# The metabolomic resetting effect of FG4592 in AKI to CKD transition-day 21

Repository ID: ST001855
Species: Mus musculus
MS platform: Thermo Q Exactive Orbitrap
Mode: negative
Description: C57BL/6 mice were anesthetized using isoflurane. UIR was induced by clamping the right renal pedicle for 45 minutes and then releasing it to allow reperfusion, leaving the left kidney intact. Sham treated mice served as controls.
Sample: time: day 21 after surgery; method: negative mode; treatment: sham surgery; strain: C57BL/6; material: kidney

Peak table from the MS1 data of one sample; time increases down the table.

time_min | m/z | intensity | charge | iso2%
3.06 | 152.028 | 2.7e5 | - | -
3.06 | 144.044 | 1.4e5 | - | -
3.07 | 144.065 | 4.0e5 | 1 | -
3.07 | 137.023 | 2.5e5 | - | -
3.07 | 155.027 | 4.1e4 | - | -
3.07 | 124.009 | 4.0e4 | - | -
3.07 | 180.059 | 3.3e4 | - | -
3.08 | 139.032 | 1.1e5 | - | -
3.08 | 292.141 | 6.2e4 | - | -
3.08 | 150.041 | 3.5e4 | - | -
3.09 | 242.097 | 4.5e4 | - | -
3.10 | 234.987 | 1.6e5 | - | -
3.10 | 183.022 | 7.2e4 | - | -
3.10 | 236.984 | 5.0e4 | - | -
3.10 | 158.972 | 4.3e4 | - | -
3.11 | 250.951 | 4.6e5 | - | -
3.11 | 265.007 | 1.8e5 | 1 | 19
3.11 | 214.021 | 9.5e4 | - | -
3.11 | 280.086 | 4.4e4 | - | -
3.11 | 251.951 | 4.0e4 | - | -
3.11 | 178.948 | 3.2e4 | - | -
3.12 | 137.023 | 2.6e5 | - | -
3.12 | 152.022 | 2.3e5 | - | -
3.12 | 116.034 | 2.2e5 | - | -
3.12 | 104.034 | 2.0e5 | - | -
3.12 | 303.060 | 9.2e4 | - | -
3.12 | 370.137 | 7.1e4 | - | -
3.12 | 152.034 | 5.0e4 | - | -
3.12 | 358.048 | 4.2e4 | - | -
3.12 | 213.879 | 3.7e4 | - | -
3.12 | 192.037 | 3.5e4 | - | -
3.14 | 244.068 | 7.7e5 | 1 | 13
3.14 | 116.070 | 5.1e5 | - | -
3.14 | 145.097 | 2.3e5 | - | -
3.14 | 115.919 | 2.3e5 | - | -
3.14 | 126.029 | 1.2e5 | - | -
3.14 | 219.014 | 5.8e4 | - | -
3.14 | 260.045 | 5.7e4 | - | -
3.14 | 448.082 | 5.1e4 | - | -
3.15 | 318.029 | 1.9e5 | - | -
3.15 | 254.080 | 1.4e5 | - | -
3.15 | 281.099 | 9.6e4 | - | -
3.15 | 146.081 | 7.3e4 | - | -
3.15 | 437.215 | 5.8e4 | - | -
3.15 | 256.077 | 5.6e4 | - | -
3.15 | 322.077 | 4.7e4 | - | -
3.15 | 329.157 | 3.1e4 | - | -
3.16 | 112.984 | 4.7e5 | - | -
3.16 | 87.007 | 4.3e5 | - | -
3.16 | 150.041 | 3.5e5 | 1 | 9
3.16 | 136.027 | 3.1e5 | 1 | -
3.16 | 124.039 | 3.1e5 | - | -
3.16 | 203.005 | 2.1e5 | 1 | 16
3.16 | 131.034 | 2.1e5 | - | -
3.16 | 145.049 | 2.0e5 | - | -
3.16 | 249.012 | 1.7e5 | 1 | 15
3.16 | 113.023 | 1.2e5 | - | -
3.16 | 362.993 | 9.8e4 | 1 | 39
3.16 | 171.007 | 9.0e4 | - | -
3.16 | 286.079 | 5.2e4 | - | -
3.16 | 302.065 | 4.9e4 | - | -
3.16 | 175.959 | 4.8e4 | - | -
3.16 | 181.036 | 4.3e4 | - | -
3.16 | 230.012 | 4.1e4 | - | -
3.16 | 202.108 | 3.7e4 | - | -
3.16 | 173.004 | 3.2e4 | - | -
3.17 | 117.018 | 2.8e5 | - | -
3.17 | 129.054 | 2.3e5 | - | -
3.17 | 203.018 | 5.6e4 | - | -
3.17 | 316.999 | 5.5e4 | - | -
3.17 | 232.962 | 3.2e4 | - | -
3.18 | 234.956 | 5.8e5 | - | -
3.19 | 134.046 | 3.6e5 | - | -
3.19 | 82.953 | 1.9e5 | - | -
3.19 | 235.956 | 3.4e4 | - | -
3.20 | 316.152 | 5.8e4 | - | -
3.21 | 104.034 | 1.7e5 | - | -
3.22 | 134.046 | 3.7e5 | - | -
3.22 | 145.049 | 2.0e5 | - | -
3.23 | 121.028 | 3.1e5 | - | -
3.23 | 187.108 | 8.9e4 | - | -
3.24 | 132.980 | 2.2e5 | - | -
3.24 | 386.940 | 5.2e4 | 1 | 42
3.24 | 476.094 | 4.7e4 | - | -
3.24 | 222.077 | 3.3e4 | - | -
3.25 | 137.023 | 2.4e5 | - | -
3.25 | 130.050 | 2.2e5 | - | -
3.25 | 246.961 | 3.2e4 | - | -
3.26 | 216.853 | 5.4e4 | - | -
3.26 | 322.942 | 4.4e4 | - | -
3.26 | 116.070 | 4.4e5 | - | -
3.26 | 116.034 | 2.3e5 | - | -
3.26 | 104.034 | 1.8e5 | - | -
3.28 | 662.103 | 3.9e4 | - | -
3.28 | 117.018 | 2.5e5 | 1 | 6
3.28 | 130.050 | 2.2e5 | - | -
3.28 | 144.065 | 1.8e5 | - | -
3.28 | 173.045 | 3.2e4 | - | -
3.29 | 126.030 | 1.0e5 | - | -
3.30 | 112.984 | 4.5e5 | - | -
3.30 | 104.034 | 1.6e5 | - | -
3.31 | 159.978 | 7.2e5 | - | -
3.31 | 87.007 | 4.5e5 | - | -
3.31 | 137.023 | 2.4e5 | - | -
3.31 | 146.027 | 1.2e5 | - | -
3.31 | 136.039 | 7.7e4 | - | -
3.34 | 116.070 | 4.6e5 | - | -
3.34 | 151.025 | 3.0e5 | - | -
3.34 | 124.039 | 2.7e5 | - | -
3.34 | 132.980 | 1.7e5 | - | -
3.34 | 144.065 | 1.7e5 | - | -
3.35 | 117.927 | 1.7e5 | - | -
3.37 | 272.884 | 1.4e5 | - | -
3.37 | 259.130 | 3.8e4 | - | -
3.37 | 112.984 | 4.5e5 | 1 | -
3.37 | 137.023 | 2.6e5 | - | -
3.38 | 256.920 | 4.2e4 | - | -
3.39 | 101.023 | 8.9e5 | - | -
3.39 | 159.978 | 6.8e5 | - | -
3.39 | 117.018 | 2.5e5 | - | -
3.39 | 238.870 | 3.8e4 | - | -
3.39 | 237.871 | 3.8e4 | - | -
3.39 | 273.884 | 3.5e4 | - | -
3.40 | 195.905 | 3.6e5 | - | -
3.40 | 143.914 | 3.5e5 | - | -
3.40 | 132.980 | 1.8e5 | - | -
3.40 | 329.121 | 7.8e4 | 1 | 19
3.40 | 145.049 | 1.7e5 | - | -
3.40 | 146.960 | 1.5e5 | - | -
3.40 | 262.130 | 1.1e5 | - | -
3.44 | 160.975 | 7.9e5 | - | -
3.45 | 82.953 | 2.7e5 | - | -
3.45 | 129.018 | 1.7e5 | - | -
3.46 | 117.018 | 2.3e5 | - | -
3.46 | 116.034 | 1.9e5 | - | -
3.47 | 116.070 | 4.3e5 | - | -
3.47 | 227.067 | 1.2e5 | - | -
3.47 | 273.073 | 7.8e4 | 1 | -
3.48 | 180.102 | 8.6e5 | 1 | -
3.48 | 124.039 | 2.6e5 | - | -
3.49 | 160.975 | 7.4e5 | - | -
3.49 | 87.007 | 3.9e5 | - | -
3.49 | 230.095 | 2.6e5 | 1 | 32
3.49 | 131.034 | 1.9e5 | 1 | -
3.49 | 311.029 | 5.6e4 | - | -
3.51 | 145.049 | 1.7e5 | - | -
3.51 | 263.044 | 6.9e4 | - | -
3.51 | 176.038 | 4.6e4 | - | -
3.52 | 129.054 | 2.1e5 | - | -
3.52 | 88.986 | 1.1e5 | - | -
3.52 | 352.039 | 4.4e4 | - | -
3.53 | 211.061 | 3.3e4 | - | -
3.54 | 134.046 | 3.4e5 | - | -
3.54 | 137.023 | 2.6e5 | - | -
3.54 | 116.034 | 2.2e5 | - | -
3.54 | 131.034 | 2.0e5 | - | -
3.54 | 349.996 | 5.8e4 | - | -
3.54 | 351.035 | 3.6e5 | - | -
3.54 | 144.065 | 1.9e5 | - | -
3.54 | 330.070 | 1.5e5 | 1 | -
3.55 | 145.049 | 1.9e5 | - | -
3.55 | 305.048 | 1.0e5 | - | -
3.55 | 208.934 | 4.2e4 | - | -
3.56 | 104.034 | 1.8e5 | - | -
3.56 | 366.999 | 1.2e5 | 1 | -
3.56 | 353.032 | 1.2e5 | - | -
3.56 | 112.984 | 4.1e5 | - | -
3.56 | 269.079 | 1.5e5 | - | -
3.56 | 84.950 | 1.2e5 | - | -
3.56 | 203.997 | 4.1e4 | - | -
3.56 | 215.032 | 3.1e4 | - | -
3.57 | 87.007 | 4.2e5 | - | -
3.59 | 303.050 | 2.9e5 | 1 | -
3.59 | 132.899 | 7.1e4 | - | -
3.59 | 137.891 | 5.4e4 | - | -
3.59 | 385.010 | 5.3e4 | - | -
3.60 | 160.975 | 6.7e5 | - | -
3.60 | 126.029 | 1.2e5 | - | -
3.61 | 134.046 | 3.3e5 | - | -
3.61 | 335.061 | 9.5e4 | - | -
3.61 | 603.130 | 4.6e4 | - | -
3.62 | 112.984 | 4.2e5 | - | -
3.62 | 124.039 | 3.0e5 | - | -
3.62 | 268.071 | 1.9e5 | - | -
3.62 | 535.155 | 1.8e5 | 1 | -
3.62 | 180.015 | 3.6e4 | - | -
3.62 | 381.054 | 4.2e5 | - | -
3.62 | 117.018 | 2.2e5 | 1 | -
3.62 | 130.050 | 2.2e5 | - | -
3.62 | 397.032 | 5.6e4 | - | -
3.63 | 101.023 | 8.7e5 | - | -
3.63 | 383.051 | 5.1e4 | - | -
3.64 | 116.034 | 2.3e5 | - | -
3.64 | 382.057 | 9.2e4 | - | -
3.64 | 357.043 | 7.1e4 | - | -
3.64 | 244.059 | 3.9e4 | - | -
3.64 | 186.076 | 3.6e4 | - | -
3.64 | 512.147 | 3.3e4 | - | -
3.64 | 117.018 | 2.4e5 | - | -
3.64 | 342.988 | 1.5e5 | 1 | -
